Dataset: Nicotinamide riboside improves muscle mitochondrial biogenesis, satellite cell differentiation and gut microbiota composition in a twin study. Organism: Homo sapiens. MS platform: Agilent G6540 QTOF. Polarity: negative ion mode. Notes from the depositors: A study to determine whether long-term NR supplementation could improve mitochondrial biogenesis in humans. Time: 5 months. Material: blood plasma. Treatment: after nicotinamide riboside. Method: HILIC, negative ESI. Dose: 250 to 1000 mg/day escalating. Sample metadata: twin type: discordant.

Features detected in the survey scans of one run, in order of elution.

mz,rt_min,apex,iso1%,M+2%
797.003,0.46,1.3e3,-,-
751.009,0.46,1.2e3,-,-
777.007,0.46,1.2e3,-,-
651.005,0.46,1.2e3,-,-
757.007,0.46,1.2e3,-,-
574.999,0.46,1.2e3,-,-
775.003,0.46,1.2e3,-,-
809.009,0.46,1.2e3,-,-
224.996,0.46,1.2e3,-,-
266.993,0.46,1.2e3,-,-
917.007,0.46,1.1e3,-,-
819.002,0.46,1.1e3,-,-
855.005,0.46,1.1e3,-,-
815.008,0.46,1.1e3,-,-
839.003,0.46,1.1e3,-,-
723.005,0.46,1.1e3,-,-
859.010,0.46,1.0e3,-,-
883.003,0.46,1.0e3,-,-
837.006,0.46,9.9e2,-,-
208.985,0.46,9.8e2,-,-
969.008,0.46,9.7e2,-,-
895.004,0.46,9.5e2,-,-
825.007,0.46,9.4e2,-,-
863.007,0.46,9.4e2,-,-
889.007,0.46,9.2e2,-,-
247.000,0.46,9.0e2,-,-
925.012,0.46,8.7e2,-,-
190.994,0.46,8.5e2,-,-
661.002,0.47,1.3e3,-,-
203.001,0.47,1.3e3,-,-
592.998,0.47,1.3e3,-,-
312.992,0.47,1.2e3,-,-
446.993,0.47,1.2e3,-,-
743.003,0.47,1.2e3,-,-
323.012,0.47,1.2e3,-,-
298.995,0.47,1.2e3,-,-
849.000,0.47,1.2e3,-,-
933.012,0.47,1.1e3,-,-
827.006,0.47,1.1e3,-,-
761.003,0.47,1.1e3,-,-
813.003,0.47,1.1e3,-,-
238.994,0.47,1.1e3,-,-
741.011,0.47,1.0e3,-,-
360.998,0.47,1.0e3,-,-
921.003,0.47,9.8e2,-,-
903.009,0.47,9.7e2,-,-
831.003,0.47,9.7e2,-,-
877.005,0.47,8.8e2,-,-
851.007,0.47,8.7e2,-,-
907.008,0.47,8.7e2,-,-
793.006,0.48,1.3e3,-,-
824.997,0.48,1.1e3,-,-
841.006,0.48,1.1e3,-,-
891.009,0.48,1.0e3,-,-
844.999,0.48,9.9e2,-,-
1005.006,0.48,8.7e2,-,-
286.990,0.49,1.2e3,-,-
741.003,0.49,1.2e3,-,-
709.009,0.49,1.2e3,-,-
791.007,0.49,9.7e2,-,-
987.021,0.49,8.5e2,-,-
384.992,0.50,1.2e3,-,-
683.008,0.50,1.2e3,-,-
839.010,0.51,9.4e2,-,-
871.008,0.52,9.1e2,-,-
246.992,0.52,8.2e2,-,-
594.990,0.53,1.2e3,-,-
305.000,0.53,1.1e3,-,-
961.016,0.53,9.3e2,-,-
887.012,0.53,8.8e2,-,-
354.991,0.54,1.2e3,-,-
321.000,0.54,1.0e3,-,-
785.010,0.54,9.4e2,-,-
398.996,0.55,1.1e3,-,-
766.998,0.55,1.0e3,-,-
951.010,0.55,9.3e2,-,-
843.000,0.55,8.7e2,-,-
316.988,0.56,1.1e3,-,-
556.993,0.56,1.0e3,-,-
414.995,0.57,1.1e3,-,-
57.975,0.58,1.1e3,-,-
432.994,0.58,1.0e3,-,-
560.997,0.58,1.0e3,-,-
765.002,0.58,9.6e2,-,-
248.998,0.58,8.3e2,-,-
749.015,0.58,8.2e2,-,-
803.008,0.59,9.3e2,-,-
785.000,0.59,8.5e2,-,-
256.986,0.60,1.2e3,-,-
501.004,0.61,1.3e3,-,-
236.979,0.61,1.1e3,-,-
462.989,0.61,1.1e3,-,-
770.997,0.61,9.4e2,-,-
729.002,0.63,1.1e3,-,-
762.998,0.63,9.8e2,-,-
260.998,0.63,9.0e2,-,-
360.990,0.64,1.3e3,-,-
492.995,0.64,1.2e3,-,-
763.014,0.64,9.7e2,-,-
789.000,0.64,9.5e2,-,-
